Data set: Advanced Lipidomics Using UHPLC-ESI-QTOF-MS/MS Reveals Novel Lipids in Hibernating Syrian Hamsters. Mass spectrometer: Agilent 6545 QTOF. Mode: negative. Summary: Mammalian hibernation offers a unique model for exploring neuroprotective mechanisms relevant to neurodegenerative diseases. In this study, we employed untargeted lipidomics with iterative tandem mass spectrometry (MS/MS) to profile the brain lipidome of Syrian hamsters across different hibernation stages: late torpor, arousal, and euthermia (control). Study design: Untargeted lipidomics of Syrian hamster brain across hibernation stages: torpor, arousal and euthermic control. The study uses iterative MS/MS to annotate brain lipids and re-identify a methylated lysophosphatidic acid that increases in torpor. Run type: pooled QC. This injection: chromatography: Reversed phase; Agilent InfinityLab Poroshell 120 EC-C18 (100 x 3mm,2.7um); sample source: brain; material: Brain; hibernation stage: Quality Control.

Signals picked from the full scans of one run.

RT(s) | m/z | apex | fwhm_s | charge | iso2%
373 | 766.502 | 8.1e2 | 6 | - | -
374 | 859.532 | 1.3e3 | 7 | 1 | -
375 | 833.516 | 4.5e3 | 12 | - | -
376 | 953.002 | 1.3e3 | 5 | - | -
376 | 862.558 | 9.4e2 | 11 | 1 | -
376 | 855.498 | 1.2e3 | 13 | 1 | -
377 | 916.510 | 2.3e3 | 5 | 1 | 21
377 | 998.513 | 1.0e3 | 4 | 1 | -
377 | 952.499 | 1.4e3 | 6 | 1 | -
377 | 102.974 | 1.2e3 | 63 | - | -
377 | 963.491 | 7.8e2 | 6 | 2 | -
378 | 854.495 | 2.8e3 | 12 | - | -
378 | 780.517 | 1.4e3 | 5 | 1 | -
378 | 517.297 | 1.0e3 | 58 | - | -
378 | 936.496 | 1.1e3 | 15 | 1 | 41
379 | 482.298 | 1.2e3 | 29 | - | -
379 | 1382.815 | 7.9e2 | 5 | 1 | -
380 | 904.542 | 3.6e3 | 6 | 1 | -
380 | 468.282 | 3.3e3 | 9 | - | -
380 | 986.544 | 1.2e3 | 5 | 1 | -
380 | 959.523 | 8.6e2 | 6 | 1 | -
381 | 912.575 | 2.7e3 | 6 | 1 | -
381 | 877.521 | 1.1e3 | 7 | - | -
381 | 1008.526 | 9.5e2 | 5 | 1 | -
381 | 926.524 | 9.3e2 | 6 | 1 | -
381 | 994.578 | 8.2e2 | 6 | 1 | -
381 | 453.394 | 2.7e3 | 38 | - | -
382 | 782.497 | 4.1e3 | 13 | 1 | -
382 | 931.997 | 3.6e3 | 13 | - | -
382 | 792.518 | 1.5e3 | 5 | 1 | -
382 | 804.479 | 1.2e3 | 13 | 1 | -
382 | 519.288 | 9.4e2 | 56 | - | -
383 | 942.486 | 2.0e3 | 6 | 2 | -
384 | 551.010 | 8.4e2 | 12 | - | -
385 | 582.368 | 8.2e2 | 33 | - | -
385 | 760.492 | 3.2e3 | 6 | 1 | 19
385 | 779.592 | 1.7e3 | 5 | 1 | -
385 | 1179.736 | 9.2e2 | 5 | 1 | -
386 | 842.494 | 8.2e2 | 6 | 1 | -
386 | 859.533 | 1.4e3 | 8 | 1 | 29
387 | 174.953 | 1.0e3 | 51 | - | -
388 | 183.102 | 1.4e3 | 89 | - | -
388 | 983.994 | 1.2e3 | 101 | - | -
388 | 188.960 | 9.4e2 | 5 | - | -
388 | 931.494 | 3.5e3 | 13 | - | -
389 | 771.517 | 3.4e3 | 7 | 1 | -
389 | 379.358 | 2.0e3 | 5 | - | -
389 | 933.000 | 9.6e2 | 13 | - | -
390 | 932.498 | 2.3e3 | 14 | - | -
390 | 972.496 | 1.4e3 | 7 | 2 | -
390 | 838.559 | 1.4e3 | 5 | 1 | -
390 | 758.497 | 1.2e3 | 16 | - | -
390 | 830.494 | 1.2e3 | 14 | 1 | -
391 | 808.513 | 3.6e3 | 5 | 1 | -
391 | 774.509 | 1.2e3 | 5 | 1 | -
391 | 912.497 | 7.9e2 | 12 | - | -
391 | 481.425 | 1.0e3 | 39 | - | -
392 | 892.511 | 1.4e3 | 7 | 1 | -
392 | 659.464 | 2.6e3 | 6 | 1 | -
392 | 974.511 | 9.0e2 | 5 | - | -
393 | 468.281 | 2.8e3 | 7 | - | -
393 | 767.498 | 1.1e3 | 5 | 1 | -
393 | 133.013 | 9.4e2 | 14 | - | -
393 | 871.533 | 3.7e3 | 6 | 1 | 17
394 | 1052.556 | 8.3e2 | 6 | 1 | -
394 | 848.555 | 4.4e3 | 6 | 1 | 21
395 | 910.531 | 1.0e3 | 4 | 1 | -
395 | 759.496 | 4.2e3 | 6 | - | -
395 | 970.553 | 2.2e3 | 5 | 1 | 26
395 | 788.524 | 1.9e3 | 6 | 1 | -
395 | 992.534 | 8.6e2 | 6 | 1 | -
396 | 867.538 | 8.7e2 | 7 | 1 | -
397 | 625.461 | 1.5e3 | 6 | - | -
397 | 843.537 | 1.5e3 | 6 | 1 | -
398 | 803.523 | 1.5e3 | 6 | 1 | -
398 | 180.939 | 1.1e3 | 28 | - | -
398 | 170.832 | 1.8e3 | 55 | - | -
398 | 875.574 | 1.1e3 | 7 | 1 | -
398 | 454.397 | 9.4e2 | 37 | - | -
399 | 172.830 | 1.3e3 | 56 | - | -
399 | 800.523 | 1.1e3 | 6 | 1 | -
399 | 818.494 | 1.0e3 | 6 | 1 | -
399 | 468.281 | 2.2e3 | 9 | - | -
400 | 736.492 | 4.4e3 | 6 | 1 | 16
400 | 874.571 | 2.1e3 | 6 | - | -
400 | 188.961 | 8.0e2 | 10 | - | -
401 | 836.524 | 1.1e3 | 5 | 1 | -
402 | 773.532 | 1.7e3 | 8 | 1 | -
402 | 747.496 | 1.3e3 | 6 | - | -
402 | 793.513 | 2.4e3 | 7 | 1 | 37
403 | 791.484 | 1.0e3 | 6 | - | -
403 | 806.497 | 8.9e2 | 20 | - | -
403 | 814.540 | 2.1e3 | 7 | 1 | 23
404 | 168.971 | 4.9e3 | 56 | - | -
404 | 869.553 | 2.2e3 | 6 | 1 | 22
404 | 228.938 | 1.7e3 | 31 | - | -
404 | 787.510 | 2.1e3 | 6 | 1 | -
404 | 551.012 | 8.8e2 | 10 | - | -
405 | 282.953 | 9.2e2 | 32 | - | -
405 | 200.892 | 8.6e2 | 10 | - | -
405 | 188.959 | 8.1e2 | 2 | - | -
405 | 868.510 | 9.5e2 | 6 | 1 | -
406 | 786.507 | 4.6e3 | 6 | - | -
406 | 859.533 | 1.4e3 | 7 | 1 | -
406 | 176.949 | 1.3e3 | 36 | - | -
406 | 700.526 | 7.8e2 | 6 | - | -
406 | 809.517 | 6.2e3 | 7 | 1 | 13
407 | 824.555 | 3.2e3 | 5 | 1 | 22
407 | 760.493 | 1.7e3 | 6 | - | -
408 | 761.496 | 9.0e2 | 5 | 1 | -
409 | 773.514 | 8.9e2 | 5 | 1 | -
409 | 438.323 | 8.0e2 | 19 | - | -
409 | 403.357 | 1.7e3 | 5 | 1 | -
409 | 820.515 | 1.0e3 | 13 | - | -
410 | 832.560 | 3.6e3 | 6 | 1 | 24
410 | 764.523 | 1.3e3 | 6 | - | -
410 | 185.945 | 8.1e2 | 14 | - | -
411 | 885.548 | 2.0e3 | 12 | 1 | 24
411 | 864.574 | 1.6e3 | 6 | 1 | -
412 | 843.528 | 8.9e2 | 7 | 1 | -
412 | 860.607 | 8.3e2 | 6 | 1 | -
412 | 779.522 | 2.6e3 | 6 | 1 | -
412 | 685.481 | 2.0e3 | 6 | 1 | 15
414 | 373.311 | 9.6e2 | 2 | - | -
414 | 999.539 | 1.4e3 | 9 | 1 | -
415 | 776.523 | 2.7e3 | 6 | 1 | 17
415 | 858.576 | 2.3e3 | 7 | 1 | -
415 | 723.496 | 1.9e3 | 7 | 1 | -
415 | 551.012 | 9.5e2 | 17 | - | -
416 | 917.536 | 2.6e3 | 8 | 1 | 22
416 | 991.552 | 1.6e3 | 6 | 1 | 26
417 | 1073.555 | 1.0e3 | 7 | 1 | -
418 | 790.538 | 4.7e3 | 7 | 1 | -
419 | 762.507 | 1.9e3 | 7 | 1 | -
420 | 850.570 | 9.3e2 | 13 | - | -
420 | 154.947 | 1.0e3 | 12 | - | -
421 | 792.544 | 8.1e2 | 8 | - | -
421 | 890.562 | 1.2e3 | 6 | 1 | -
422 | 809.510 | 3.8e3 | 6 | - | -
422 | 721.502 | 4.2e3 | 6 | 1 | -
422 | 811.563 | 1.4e3 | 6 | - | -
422 | 168.835 | 1.2e3 | 58 | - | -
423 | 188.960 | 8.3e2 | 11 | - | -
424 | 439.320 | 1.1e3 | 45 | - | -
425 | 571.468 | 2.7e3 | 7 | 1 | 11
426 | 544.449 | 1.7e3 | 5 | 1 | 36
426 | 508.472 | 1.1e3 | 8 | - | -
426 | 622.465 | 9.3e2 | 7 | 1 | -
426 | 814.558 | 9.8e2 | 6 | - | -
426 | 943.550 | 8.9e2 | 9 | 1 | -
427 | 808.513 | 1.0e3 | 4 | - | -
428 | 812.528 | 9.2e2 | 14 | 1 | -
428 | 396.315 | 9.6e2 | 10 | - | -
429 | 1007.589 | 1.3e3 | 6 | - | -
429 | 411.276 | 8.1e2 | 7 | - | -
429 | 925.586 | 2.6e3 | 8 | 1 | 19
429 | 410.279 | 2.1e3 | 7 | - | -
429 | 1071.535 | 1.7e3 | 4 | 1 | -
430 | 843.583 | 5.4e3 | 5 | 1 | 14
430 | 993.542 | 2.2e3 | 5 | 1 | 21
430 | 1213.561 | 2.0e3 | 5 | - | -
430 | 911.524 | 1.6e3 | 8 | 1 | -
430 | 1075.544 | 1.2e3 | 4 | 1 | -
430 | 468.413 | 7.9e2 | 11 | - | -
430 | 1131.557 | 4.7e3 | 5 | 1 | 22
430 | 943.510 | 1.0e3 | 6 | 1 | 45
431 | 460.329 | 1.9e3 | 7 | 1 | -
431 | 239.067 | 1.6e3 | 9 | - | -
431 | 964.507 | 1.2e3 | 3 | 1 | -
431 | 294.179 | 8.6e2 | 56 | - | -
431 | 511.349 | 3.9e3 | 118 | 1 | -
431 | 829.520 | 2.7e3 | 7 | 1 | 18
431 | 1214.564 | 1.4e3 | 5 | 1 | -
431 | 653.498 | 9.4e2 | 21 | - | -
431 | 699.487 | 9.3e2 | 9 | - | -
431 | 970.523 | 8.4e2 | 3 | - | -
432 | 919.505 | 9.7e2 | 18 | 1 | -
433 | 383.174 | 1.1e3 | 11 | - | -
433 | 523.330 | 2.4e3 | 10 | - | -
433 | 795.517 | 2.3e3 | 4 | 1 | -
433 | 482.324 | 1.6e3 | 11 | - | -
433 | 896.502 | 1.4e3 | 11 | - | -
433 | 847.443 | 1.0e3 | 6 | 1 | -
433 | 405.285 | 9.0e2 | 11 | - | -
433 | 1670.060 | 8.8e2 | 10 | 1 | 59
434 | 774.516 | 4.1e3 | 5 | - | -
434 | 659.467 | 4.1e3 | 5 | 1 | 17
434 | 932.550 | 3.6e3 | 3 | - | -
434 | 859.519 | 2.5e3 | 10 | 1 | -
434 | 849.528 | 2.1e3 | 4 | - | -
434 | 863.570 | 1.8e3 | 5 | - | -
434 | 884.590 | 1.7e3 | 5 | - | -
434 | 953.553 | 1.4e3 | 3 | 1 | -
434 | 985.474 | 1.2e3 | 4 | 1 | -
434 | 124.966 | 6.5e3 | 6 | - | -
434 | 319.231 | 5.1e3 | 8 | 1 | -
434 | 818.533 | 4.9e3 | 5 | 1 | -
434 | 466.309 | 4.5e3 | 12 | - | -
434 | 743.501 | 4.0e3 | 6 | - | -
434 | 810.528 | 3.2e3 | 9 | 1 | -
